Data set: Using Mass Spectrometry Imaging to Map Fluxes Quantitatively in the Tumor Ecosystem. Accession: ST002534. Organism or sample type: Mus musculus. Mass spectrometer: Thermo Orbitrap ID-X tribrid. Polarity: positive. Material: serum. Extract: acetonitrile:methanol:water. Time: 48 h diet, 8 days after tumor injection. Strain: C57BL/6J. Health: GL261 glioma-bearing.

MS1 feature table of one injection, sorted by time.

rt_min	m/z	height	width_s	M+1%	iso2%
4.96	821.070	2.8e4	17	-	-
4.96	178.041	2.8e4	30	-	-
4.96	196.097	2.6e4	13	-	-
4.96	180.038	2.6e4	32	-	-
4.96	198.064	2.4e4	30	-	-
4.96	723.052	2.3e4	32	-	-
4.96	93.065	2.1e4	9	-	-
4.96	79.008	2.0e4	15	-	-
4.96	79.452	2.0e4	15	-	-
4.96	313.545	2.0e4	11	-	-
4.96	310.550	2.0e4	19	-	-
4.96	662.060	1.3e4	15	-	-
5.00	116.054	1.4e5	9	-	-
5.00	553.059	1.2e5	17	-	-
5.00	554.057	9.1e4	17	-	-
5.00	551.062	8.6e4	19	-	-
5.00	234.041	8.2e4	23	-	-
5.00	118.060	7.7e4	11	-	-
5.00	550.063	5.7e4	19	-	-
5.00	555.056	5.5e4	19	-	-
5.00	556.054	4.6e4	17	32	-
5.00	119.064	3.2e4	9	-	-
5.00	73.034	2.6e4	28	-	-
5.00	817.076	2.1e4	28	-	-
5.00	249.070	2.1e4	19	-	-
5.00	872.076	1.7e4	15	-	-
5.00	247.073	1.6e4	30	-	-
5.03	119.080	1.8e5	6	-	-
5.03	707.076	1.7e5	32	-	-
5.03	285.083	1.6e5	8	-	-
5.03	444.057	1.6e5	17	-	-
5.03	448.051	1.5e5	8	-	-
5.03	391.053	1.4e5	15	-	-
5.03	393.050	1.4e5	17	-	-
5.03	721.055	1.2e5	25	-	-
5.03	344.041	1.1e5	19	-	-
5.03	339.048	8.5e4	17	-	-
5.03	501.054	7.9e4	13	-	-
5.03	499.057	7.7e4	19	-	-
5.03	497.060	7.7e4	11	-	-
5.03	395.047	7.5e4	6	-	-
5.03	389.056	7.2e4	8	-	-
5.03	442.059	5.9e4	17	-	-
5.03	341.045	5.5e4	13	-	-
5.03	79.229	4.7e4	17	-	-
5.03	337.051	4.1e4	17	-	-
5.03	450.048	4.1e4	19	-	-
5.03	606.062	3.8e4	6	-	-
5.03	658.066	3.8e4	6	-	-
5.03	660.064	3.7e4	6	-	-
5.03	503.051	3.6e4	13	-	-
5.03	874.074	3.6e4	17	57	-
5.03	79.451	3.5e4	17	-	-
5.03	819.073	3.5e4	19	-	-
5.03	605.063	3.5e4	13	-	-
5.03	79.007	3.3e4	17	-	-
5.03	176.128	2.8e4	15	-	-
5.03	291.038	2.8e4	30	-	-
5.03	290.002	2.4e4	15	-	-
5.03	823.067	2.4e4	17	-	-
5.03	495.063	2.2e4	19	-	-
5.03	609.057	2.1e4	9	-	-
5.03	122.101	1.7e4	34	-	-
5.03	192.123	1.7e4	8	-	-
5.03	156.138	1.2e4	15	-	-
5.07	290.160	8.0e4	13	-	-
5.07	240.109	5.4e4	15	-	-
5.07	280.104	4.4e4	8	-	-
5.07	282.111	3.8e4	8	-	-
5.07	140.068	2.8e4	8	-	-
5.07	159.113	1.2e4	13	-	-
5.10	118.088	1.4e5	12	-	-
5.10	233.150	1.3e5	8	-	-
5.10	118.088	8.8e4	12	-	-
5.10	281.108	4.4e4	8	-	-
5.14	70.066	1.5e5	8	-	-
5.14	192.102	1.4e5	78	-	-
5.14	279.101	1.1e5	12	-	-
5.14	98.060	7.0e4	10	-	-
5.14	68.049	6.2e4	8	-	-
5.14	164.107	5.6e4	10	-	-
5.14	415.212	5.5e4	13	-	-
5.14	121.101	5.3e4	34	-	-
5.14	153.091	5.2e4	10	-	-
5.14	531.408	4.8e4	17	-	-
5.14	99.055	4.6e4	12	-	-
5.14	89.060	4.2e4	10	-	-
5.14	245.126	3.5e4	12	-	-
5.14	204.138	3.2e4	29	-	-
5.14	212.165	3.0e4	13	-	-
5.14	166.107	3.0e4	78	-	-
5.14	141.091	2.9e4	25	-	-
5.14	362.217	2.9e4	8	-	-
5.14	151.096	2.8e4	15	-	-
5.14	126.055	2.7e4	38	-	-
5.14	108.068	2.6e4	15	-	-
5.14	107.086	2.5e4	13	-	-
5.14	186.149	2.4e4	17	-	-
5.14	246.133	2.4e4	17	-	-
5.14	179.126	2.4e4	17	-	-
5.14	216.123	2.4e4	10	-	-
5.14	170.056	2.1e4	23	-	-
5.17	114.091	1.6e5	21	-	-
5.17	247.129	1.5e5	8	-	-
5.17	453.343	1.4e5	10	46	-
5.17	173.408	1.3e5	13	-	-
5.17	172.133	1.3e5	8	-	-
5.17	327.158	1.3e5	13	-	-
5.17	241.155	1.3e5	10	-	-
5.17	731.240	1.2e5	8	40	-
5.17	124.076	1.2e5	13	-	-
5.17	249.136	1.2e5	8	-	-
5.17	170.117	1.1e5	36	-	-
5.17	114.066	1.1e5	13	-	-
5.17	198.149	1.1e5	10	-	-
5.17	195.123	1.1e5	13	-	-
5.17	616.177	1.0e5	13	33	-
5.17	190.107	1.0e5	13	-	-
5.17	104.037	9.8e4	27	-	-
5.17	203.139	9.6e4	10	-	-
5.17	250.119	8.9e4	10	-	-
5.17	192.138	8.9e4	10	-	-
5.17	248.132	8.8e4	8	-	-
5.17	125.071	8.8e4	23	-	-
5.17	111.080	8.6e4	13	-	-
5.17	166.123	8.5e4	10	-	-
5.17	304.300	8.2e4	13	-	-
5.17	387.180	7.9e4	8	-	-
5.17	152.082	7.8e4	8	-	-
5.17	132.056	7.8e4	19	-	-
5.17	228.196	7.2e4	13	-	-
5.17	71.062	7.2e4	8	-	-
5.17	166.097	7.0e4	13	-	-
5.17	106.086	7.0e4	10	-	-
5.17	422.238	6.9e4	8	-	-
5.17	157.170	6.8e4	57	-	-
5.17	182.085	6.8e4	10	-	-
5.17	239.139	6.7e4	25	-	-
5.17	250.139	6.4e4	8	-	-
5.17	169.086	6.0e4	49	-	-
5.17	195.138	5.7e4	10	-	-
5.17	161.107	5.6e4	12	-	-
5.17	199.181	5.6e4	10	-	-
5.17	129.066	5.4e4	13	-	-
5.17	194.118	5.2e4	13	-	-
5.17	139.027	5.2e4	17	-	-
5.17	143.082	5.0e4	13	-	-
5.17	214.180	5.0e4	13	-	-
5.17	155.107	4.9e4	13	-	-
5.17	136.062	4.9e4	30	-	-
5.17	432.238	4.7e4	10	-	-
5.17	125.060	4.7e4	10	-	-
5.17	239.149	4.6e4	15	-	-
5.17	125.107	4.6e4	15	-	-
5.17	145.097	4.6e4	8	-	-
5.17	282.279	4.5e4	15	-	-
5.17	139.075	4.5e4	45	-	-
5.17	96.044	4.5e4	25	-	-
5.17	133.063	4.5e4	15	-	-
5.17	302.196	4.5e4	13	-	-
5.17	126.066	4.5e4	10	-	-
5.17	215.175	4.3e4	13	-	-
5.17	182.117	4.3e4	10	-	-
5.17	118.123	4.3e4	70	-	-
5.17	214.144	4.3e4	8	-	-
5.17	252.144	4.2e4	13	-	-
5.17	438.233	4.2e4	8	-	-
5.17	113.071	4.1e4	15	-	-
5.17	186.112	3.9e4	10	-	-
5.17	81.070	3.8e4	13	-	-
5.17	115.075	3.7e4	12	-	-
5.17	163.075	3.7e4	10	-	-
5.17	180.053	3.7e4	6	-	-
5.17	99.044	3.7e4	21	-	-
5.17	436.254	3.5e4	10	-	-
5.17	211.133	3.5e4	17	-	-
5.17	167.107	3.5e4	32	-	-
5.17	206.154	3.2e4	17	-	-
5.17	247.166	3.1e4	8	-	-
5.17	269.247	3.1e4	19	-	-
5.17	96.081	3.0e4	17	-	-
5.17	104.107	3.0e4	15	-	-
5.17	276.196	2.9e4	19	-	-
5.17	532.385	2.8e4	13	-	-
5.17	163.131	2.8e4	17	-	-
5.17	179.107	2.8e4	13	-	-
5.17	112.039	2.7e4	13	-	-
5.17	212.128	2.6e4	19	-	-
5.17	157.133	2.6e4	17	-	-
5.17	576.410	2.5e4	21	-	-
5.17	156.102	2.3e4	19	-	-
5.17	220.133	2.1e4	17	-	-
5.21	116.074	1.7e5	10	-	-
5.21	111.055	1.3e5	21	-	-
5.21	221.017	1.2e5	6	-	-
5.21	127.073	1.1e5	45	-	-
5.21	97.065	1.0e5	13	-	-
5.21	128.071	9.7e4	21	-	-
5.21	103.956	8.9e4	41	-	-
5.21	123.055	8.5e4	55	-	-
5.21	290.269	8.5e4	8	-	-
5.21	95.086	8.5e4	13	-	-
5.21	113.107	7.2e4	13	-	-
5.21	113.060	7.1e4	13	-	-
5.21	82.065	7.0e4	32	-	-
5.21	109.101	6.6e4	55	-	-
5.21	343.161	6.5e4	8	-	-
5.21	137.096	6.2e4	21	-	-
5.21	129.102	6.1e4	13	-	-
5.21	183.102	6.1e4	10	-	-
5.21	306.081	5.9e4	15	-	-
5.21	151.087	5.4e4	15	-	-
5.21	259.165	5.3e4	13	-	-
5.21	488.358	5.3e4	13	-	-
5.21	125.096	5.1e4	13	-	-
5.21	778.517	4.7e4	10	-	-
5.21	181.122	4.4e4	10	-	-
5.21	165.091	4.2e4	13	-	-
5.21	139.112	4.1e4	13	-	-
5.21	171.102	3.8e4	13	-	-
5.21	338.342	3.7e4	30	-	-
5.21	105.070	3.7e4	55	-	-
5.21	378.212	3.5e4	13	-	-
5.21	227.128	3.4e4	13	-	-
5.21	226.180	3.2e4	19	-	-
5.21	444.332	3.2e4	15	-	-
5.21	123.117	3.2e4	13	-	-
5.21	237.185	2.8e4	10	-	-
5.21	124.103	2.8e4	23	-	-
5.21	193.122	2.7e4	15	-	-
5.21	364.197	2.6e4	10	-	-
5.21	400.306	2.6e4	13	-	-
5.21	251.185	2.6e4	17	-	-
5.21	304.175	2.6e4	10	-	-
5.21	255.159	2.5e4	15	-	-
5.21	318.191	2.5e4	13	-	-
5.21	209.117	2.4e4	17	-	-
5.21	170.154	2.4e4	15	-	-
5.21	138.066	2.1e4	19	-	-
5.21	127.087	2.1e4	17	-	-
5.21	168.065	1.9e4	86	-	-
5.21	97.040	1.9e4	53	-	-
5.21	80.024	1.7e4	17	-	-
5.21	260.164	1.7e4	15	-	-
5.28	284.099	8.0e4	17	-	-
5.28	276.144	7.4e4	11	-	-
5.31	469.938	1.8e4	9	-	-
5.35	172.206	1.7e5	32	-	-
5.35	109.076	1.6e5	9	-	-
5.35	96.068	1.1e5	9	-	-
5.35	97.076	1.0e5	13	-	-
5.35	171.090	6.6e4	9	-	-
5.35	334.140	6.3e4	11	-	-
5.35	153.066	6.2e4	11	-	-
5.35	127.050	4.6e4	15	-	-
5.35	262.128	4.4e4	11	-	-
5.35	337.150	4.2e4	9	-	-
5.35	260.124	2.6e4	9	-	-
5.35	173.117	1.4e4	9	-	-
5.35	250.051	1.2e4	9	-	-
5.35	234.918	1.2e4	9	-	-
5.35	537.535	9.8e3	9	-	-
5.38	335.143	4.7e4	11	-	-
5.38	336.146	4.6e4	9	-	-
5.38	263.132	3.5e4	9	-	-
5.38	264.135	3.3e4	13	-	-
5.38	276.119	3.2e4	9	-	-
5.38	265.139	2.2e4	9	-	-
5.38	113.035	1.8e4	39	-	-
5.38	137.071	1.2e4	11	-	-
5.42	162.121	1.1e5	13	-	-
5.42	162.102	8.2e4	13	-	-
5.42	126.091	7.6e4	13	-	-
5.42	162.100	7.1e4	9	-	-
5.42	162.123	7.0e4	11	-	-
5.42	162.103	5.8e4	15	-	-
5.42	162.132	5.7e4	11	-	-
5.42	162.093	5.1e4	13	-	-
5.42	162.095	4.6e4	15	-	-
5.42	162.133	2.6e4	13	-	-
5.42	393.169	2.2e4	13	-	-
5.42	615.975	2.1e4	13	-	-
5.42	797.251	2.0e4	11	-	-
5.42	154.061	1.5e4	30	-	-
5.45	181.033	4.7e4	13	-	-
5.45	340.125	4.5e4	9	-	-
5.45	182.088	4.3e4	11	-	-
5.45	362.107	3.2e4	11	-	-
5.45	148.043	2.9e4	9	-	-
5.45	173.209	2.8e4	23	-	-
5.45	137.073	2.5e4	11	-	-
5.45	251.122	2.5e4	13	-	-
5.45	93.070	1.7e4	47	-	-
5.45	149.096	1.5e4	26	-	-
5.45	693.952	1.4e4	13	-	-
5.45	141.114	1.1e4	51	-	-
5.45	151.075	1.0e4	21	-	-
5.45	684.203	9.1e3	17	-	-
5.49	137.060	1.4e5	13	-	-
5.49	103.054	1.4e5	13	-	-
5.49	109.065	1.1e5	15	-	-
5.49	260.058	8.8e4	13	-	-
5.49	204.063	8.7e4	13	-	-
5.49	106.065	8.6e4	13	-	-
5.49	206.130	8.2e4	17	-	-
5.49	173.408	7.5e4	11	-	-
5.49	146.060	6.7e4	8	-	-
5.49	248.113	4.8e4	9	-	-
5.49	136.079	4.8e4	13	-	-
5.49	117.057	4.7e4	11	-	-
5.49	183.078	4.4e4	13	-	-
5.49	107.049	4.2e4	13	-	-
5.49	226.045	3.6e4	13	-	-
5.49	104.107	3.3e4	19	-	-
5.49	537.997	2.8e4	9	-	-
5.49	94.041	2.7e4	8	-	-
5.49	94.065	2.7e4	17	-	-
5.49	156.175	2.3e4	24	-	-
5.49	77.039	1.6e4	8	-	-
5.49	138.055	1.5e4	39	-	-
5.49	130.967	1.5e4	41	-	-
5.49	140.107	1.2e4	28	-	-
5.52	182.076	1.1e5	11	-	-
5.52	161.130	9.7e4	11	-	-
5.52	161.092	6.0e4	8	-	-
5.52	87.044	5.3e4	13	-	-
5.52	164.102	5.0e4	8	-	-
5.52	144.066	4.4e4	11	-	-
5.52	193.097	3.9e4	15	-	-
5.52	146.072	3.9e4	11	-	-
5.52	156.138	1.8e4	21	-	-
5.52	155.070	1.4e4	19	-	-
5.52	147.080	1.0e4	36	-	-
5.56	160.139	9.6e4	8	-	-
5.56	160.138	9.1e4	11	-	-
5.56	148.097	6.8e4	21	-	-
5.56	261.098	5.4e4	11	-	-
5.56	83.049	3.4e4	15	-	-
5.56	201.102	3.2e4	47	-	-
5.56	163.099	3.1e4	11	-	-
5.56	144.985	2.8e4	34	-	-
5.56	115.087	1.9e4	36	-	-
5.56	141.066	1.4e4	32	-	-
5.56	87.092	1.0e4	24	-	-
5.60	144.102	1.3e5	11	-	-
5.60	149.027	1.2e5	13	-	-
5.60	101.017	5.6e4	11	-	-
5.60	74.024	2.3e4	11	-	-
5.60	160.097	1.9e4	28	-	-
5.60	176.092	1.8e4	11	-	-
5.60	75.026	1.7e4	9	-	-
5.60	139.087	1.1e4	34	-	-
5.60	193.159	9.9e3	15	-	-
5.63	151.096	2.6e4	38	-	-
5.63	153.091	2.4e4	30	-	-
5.63	144.979	2.2e4	22	-	-
5.63	145.979	2.0e4	39	-	-
5.63	178.107	1.8e4	13	-	-
5.63	680.480	1.7e4	26	-	-
5.63	171.077	1.4e4	19	-	-
5.63	189.087	1.4e4	24	-	-
5.63	547.916	1.3e4	13	-	-
5.63	142.086	1.1e4	32	-	-
5.63	330.073	1.1e4	17	-	-
5.63	529.905	1.0e4	11	-	-
5.63	206.154	9.6e3	26	-	-
5.63	482.363	9.6e3	11	-	-
5.63	219.138	8.3e3	17	-	-
5.67	211.088	3.9e4	11	-	-
5.67	122.094	3.8e4	9	-	-
5.67	149.023	1.6e4	43	-	-
5.67	290.100	1.5e4	11	-	-
5.67	663.454	9.7e3	32	-	-
5.67	200.128	8.3e3	15	-	-
5.70	290.134	3.4e4	11	-	-
5.70	139.050	2.0e4	42	-	-
5.70	276.196	1.9e4	22	-	-
5.70	211.133	1.9e4	36	-	-
5.70	469.938	1.5e4	13	-	-
5.70	190.119	1.2e4	9	-	-
5.70	159.113	1.2e4	32	-	-
5.70	122.081	1.1e4	19	-	-
5.70	432.238	9.3e3	19	-	-
5.70	129.055	8.8e3	30	-	-
5.70	404.207	8.7e3	26	-	-
5.70	532.384	8.4e3	15	-	-
5.70	165.102	8.2e3	19	-	-
5.70	177.127	7.3e3	11	-	-
5.74	70.065	9.4e4	13	-	-
5.74	112.076	8.2e4	15	-	-
5.74	365.174	4.4e4	11	-	-
5.74	197.090	2.3e4	9	-	-
5.74	163.075	1.1e4	24	-	-
5.74	158.081	1.1e4	11	-	-
5.74	256.263	1.1e4	17	-	-
5.74	552.871	1.0e4	9	-	-
5.74	212.100	9.3e3	13	-	-
5.74	474.893	9.2e3	9	-	-
5.74	198.113	8.9e3	19	-	-
5.74	85.065	8.6e3	17	-	-
